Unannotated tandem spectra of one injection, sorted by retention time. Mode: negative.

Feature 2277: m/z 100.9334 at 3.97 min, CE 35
++++, over 50%: m/z 51.299 60.781 77.588 88.455 92.676 100.933

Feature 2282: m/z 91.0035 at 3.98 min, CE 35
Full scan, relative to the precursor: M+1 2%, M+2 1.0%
++++, over 50%: m/z 58.527 65.272 68.804

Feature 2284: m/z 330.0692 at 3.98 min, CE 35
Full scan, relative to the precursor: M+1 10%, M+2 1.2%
++++, over 50%: m/z 61.988
+, up to 5%: m/z 135.031

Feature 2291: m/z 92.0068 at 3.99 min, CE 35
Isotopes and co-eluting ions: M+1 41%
++++, over 50%: m/z 59.209 81.682 87.819

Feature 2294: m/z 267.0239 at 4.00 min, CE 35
++++, over 50%: m/z 135.031
++, 5 to 20%: m/z 92.025
+, up to 5%: m/z 108.020 126.031

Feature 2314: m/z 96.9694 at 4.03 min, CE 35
++++, over 50%: m/z 78.959 79.957
+, up to 5%: m/z 83.029

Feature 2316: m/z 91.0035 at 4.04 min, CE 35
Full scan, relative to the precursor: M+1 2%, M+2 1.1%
++++, over 50%: m/z 53.679 62.110 68.524 70.238 76.581

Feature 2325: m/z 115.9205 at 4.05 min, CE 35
++++, over 50%: m/z 99.926 115.920
++, 5 to 20%: m/z 65.941 80.020 81.036 86.053

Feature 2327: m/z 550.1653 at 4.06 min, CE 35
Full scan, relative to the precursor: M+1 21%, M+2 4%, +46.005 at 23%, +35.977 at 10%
++++, over 50%: m/z 135.031 150.042 267.073 282.084
+, up to 5%: m/z 52.939 60.069 85.026 92.121 137.878 224.133 505.806

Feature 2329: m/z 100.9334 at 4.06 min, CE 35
++++, over 50%: m/z 57.034 58.636 60.263 61.479 63.527 91.615 100.933

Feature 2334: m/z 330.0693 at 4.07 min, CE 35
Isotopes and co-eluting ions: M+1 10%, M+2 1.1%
++++, over 50%: m/z 61.988

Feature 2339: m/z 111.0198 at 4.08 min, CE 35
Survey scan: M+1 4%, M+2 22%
++++, over 50%: m/z 111.020
+++, 20 to 50%: m/z 52.259 77.664 85.229
++, 5 to 20%: m/z 52.218 102.502 104.216

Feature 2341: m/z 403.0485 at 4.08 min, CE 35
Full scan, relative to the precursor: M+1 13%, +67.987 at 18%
++++, over 50%: m/z 135.031 267.073
+++, 20 to 50%: m/z 335.061
++, 5 to 20%: m/z 59.892 72.107
+, up to 5%: m/z 138.913

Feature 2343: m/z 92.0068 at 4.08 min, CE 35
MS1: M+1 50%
++++, over 50%: m/z 52.292 56.469 57.358 59.572 77.979 78.971 88.359

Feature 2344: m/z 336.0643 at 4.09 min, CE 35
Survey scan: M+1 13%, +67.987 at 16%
++++, over 50%: m/z 135.031 268.077
+++, 20 to 50%: m/z 136.034 243.880 261.890 267.073
++, 5 to 20%: m/z 73.017 82.072 118.045 120.991 136.029 266.786

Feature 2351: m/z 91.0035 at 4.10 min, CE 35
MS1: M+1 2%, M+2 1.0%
++++, over 50%: m/z 50.387 51.852 56.229 61.245 64.187 74.865 80.690

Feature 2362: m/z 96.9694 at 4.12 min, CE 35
++++, over 50%: m/z 78.959 79.957
+, up to 5%: m/z 55.963

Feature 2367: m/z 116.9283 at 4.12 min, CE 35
++++, over 50%: m/z 99.925 116.928
++, 5 to 20%: m/z 73.029
+, up to 5%: m/z 59.014 71.050 100.926

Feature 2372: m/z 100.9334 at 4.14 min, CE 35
++++, over 50%: m/z 56.020 80.736 96.779

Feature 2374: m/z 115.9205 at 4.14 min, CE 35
++++, over 50%: m/z 99.925 115.920
++, 5 to 20%: m/z 72.045 95.866 97.931

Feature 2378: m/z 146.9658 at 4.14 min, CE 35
++++, over 50%: m/z 61.988
+, up to 5%: m/z 74.038 85.057 95.913 102.932

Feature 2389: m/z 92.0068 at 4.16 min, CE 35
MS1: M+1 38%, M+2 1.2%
++++, over 50%: m/z 50.345 59.059 63.373 68.999 80.266

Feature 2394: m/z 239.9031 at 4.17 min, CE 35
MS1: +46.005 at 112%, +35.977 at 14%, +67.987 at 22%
++++, over 50%: m/z 173.538
+++, 20 to 50%: m/z 62.661 80.140 206.499
++, 5 to 20%: m/z 56.969 64.461 120.547 121.099 212.294

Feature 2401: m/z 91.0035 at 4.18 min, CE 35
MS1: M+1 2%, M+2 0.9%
++++, over 50%: m/z 55.008 57.039 66.972

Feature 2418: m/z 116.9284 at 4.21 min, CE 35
++++, over 50%: m/z 99.925 116.928
++, 5 to 20%: m/z 73.029
+, up to 5%: m/z 59.014 71.050 100.926

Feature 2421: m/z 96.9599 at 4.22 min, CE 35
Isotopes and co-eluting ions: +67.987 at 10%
++++, over 50%: m/z 78.959 96.960
+++, 20 to 50%: m/z 79.957

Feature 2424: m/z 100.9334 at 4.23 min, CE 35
++++, over 50%: m/z 50.692 51.287 55.812 57.269 57.568 60.006 77.934 78.828

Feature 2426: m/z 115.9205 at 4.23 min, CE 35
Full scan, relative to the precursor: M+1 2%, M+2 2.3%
++++, over 50%: m/z 99.926 115.920
++, 5 to 20%: m/z 53.332 53.666 54.451 63.388 63.823 63.875 66.351 69.419 75.478 83.717 106.697

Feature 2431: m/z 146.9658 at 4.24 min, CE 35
++++, over 50%: m/z 61.988
+, up to 5%: m/z 67.997 89.024 102.932 102.938 106.113 124.838

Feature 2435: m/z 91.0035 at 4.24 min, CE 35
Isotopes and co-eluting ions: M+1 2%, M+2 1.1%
++++, over 50%: m/z 58.565 62.324 63.949 76.866

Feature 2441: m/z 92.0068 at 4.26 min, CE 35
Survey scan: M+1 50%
++++, over 50%: m/z 56.648 56.684 77.562 78.625 80.840

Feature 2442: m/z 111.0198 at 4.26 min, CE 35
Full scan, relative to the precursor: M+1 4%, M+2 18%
++++, over 50%: m/z 111.020
+++, 20 to 50%: m/z 64.291 65.954 67.378 67.439 77.723 87.580 89.361 93.955

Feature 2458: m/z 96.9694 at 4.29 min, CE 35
++++, over 50%: m/z 78.959 79.957
+, up to 5%: m/z 72.912

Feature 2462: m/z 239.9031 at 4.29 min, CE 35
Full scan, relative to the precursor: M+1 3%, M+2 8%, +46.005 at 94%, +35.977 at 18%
++++, over 50%: m/z 92.026 110.024 130.156 146.022 229.103

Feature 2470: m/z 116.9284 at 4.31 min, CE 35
++++, over 50%: m/z 99.925 116.928
++, 5 to 20%: m/z 59.014 73.029
+, up to 5%: m/z 71.050

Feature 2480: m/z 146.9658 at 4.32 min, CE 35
++++, over 50%: m/z 61.988
+, up to 5%: m/z 56.912 74.087 101.024 102.932 126.883

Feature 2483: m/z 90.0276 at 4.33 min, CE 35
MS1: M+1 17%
++++, over 50%: m/z 90.028
+++, 20 to 50%: m/z 54.394 54.397 57.270 65.870 72.518 74.121 76.479
++, 5 to 20%: m/z 71.089

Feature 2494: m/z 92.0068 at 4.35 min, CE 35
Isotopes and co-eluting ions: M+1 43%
++++, over 50%: m/z 58.993 72.911 85.033 89.939

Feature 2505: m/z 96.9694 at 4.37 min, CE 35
++++, over 50%: m/z 78.959 79.957
+, up to 5%: m/z 67.905 91.053

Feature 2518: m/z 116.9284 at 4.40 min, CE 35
++++, over 50%: m/z 99.925 116.928
++, 5 to 20%: m/z 73.029
+, up to 5%: m/z 59.014 71.050 81.937 100.926

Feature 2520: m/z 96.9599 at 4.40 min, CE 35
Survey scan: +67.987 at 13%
++++, over 50%: m/z 96.960
+++, 20 to 50%: m/z 78.959 79.957
+, up to 5%: m/z 51.987 67.922

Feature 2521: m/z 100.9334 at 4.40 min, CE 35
++++, over 50%: m/z 57.034 87.087 100.933

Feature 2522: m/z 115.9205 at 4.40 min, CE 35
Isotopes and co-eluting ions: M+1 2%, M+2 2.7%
++++, over 50%: m/z 99.925 115.920
++, 5 to 20%: m/z 74.024 91.875 97.931 100.133

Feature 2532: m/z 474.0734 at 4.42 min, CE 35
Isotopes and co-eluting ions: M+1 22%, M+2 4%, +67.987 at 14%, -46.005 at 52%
++++, over 50%: m/z 265.004
+++, 20 to 50%: m/z 218.998
++, 5 to 20%: m/z 82.946 89.940 101.941 126.936 127.944 145.931 149.975 149.983 149.991 149.998 150.006 221.014 237.009 382.061
+, up to 5%: m/z 67.020 83.975 87.925 145.051 149.960 149.968 175.009 231.265 255.714 338.071 389.337

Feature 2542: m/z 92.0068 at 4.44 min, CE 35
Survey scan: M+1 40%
++++, over 50%: m/z 54.616 60.793 67.284 74.103 81.991 89.918

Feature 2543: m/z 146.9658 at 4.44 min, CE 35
++++, over 50%: m/z 61.988
+, up to 5%: m/z 59.014 93.973 101.024 102.932

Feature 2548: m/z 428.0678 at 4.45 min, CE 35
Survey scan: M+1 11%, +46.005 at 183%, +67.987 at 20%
++++, over 50%: m/z 60.054 61.988 82.106 87.008 128.172 242.801 265.004 346.073

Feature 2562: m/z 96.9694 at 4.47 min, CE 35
++++, over 50%: m/z 78.959 79.957

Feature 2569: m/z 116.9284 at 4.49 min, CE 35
++++, over 50%: m/z 99.925 116.928
++, 5 to 20%: m/z 73.029
+, up to 5%: m/z 59.014 71.050 100.926

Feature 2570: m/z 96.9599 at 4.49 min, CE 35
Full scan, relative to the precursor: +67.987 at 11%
++++, over 50%: m/z 96.960
+++, 20 to 50%: m/z 78.959 79.957
+, up to 5%: m/z 55.005

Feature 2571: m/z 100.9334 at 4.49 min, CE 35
++++, over 50%: m/z 58.459 63.897 87.592 100.933

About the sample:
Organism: Homo sapiens
MS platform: Thermo Fusion Tribrid Orbitrap
Clinical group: non-IBD control
Treatment: none (non-IBD control)
Material: colon biopsy
Sample: factor: Control; sample source: Biopsy
Study: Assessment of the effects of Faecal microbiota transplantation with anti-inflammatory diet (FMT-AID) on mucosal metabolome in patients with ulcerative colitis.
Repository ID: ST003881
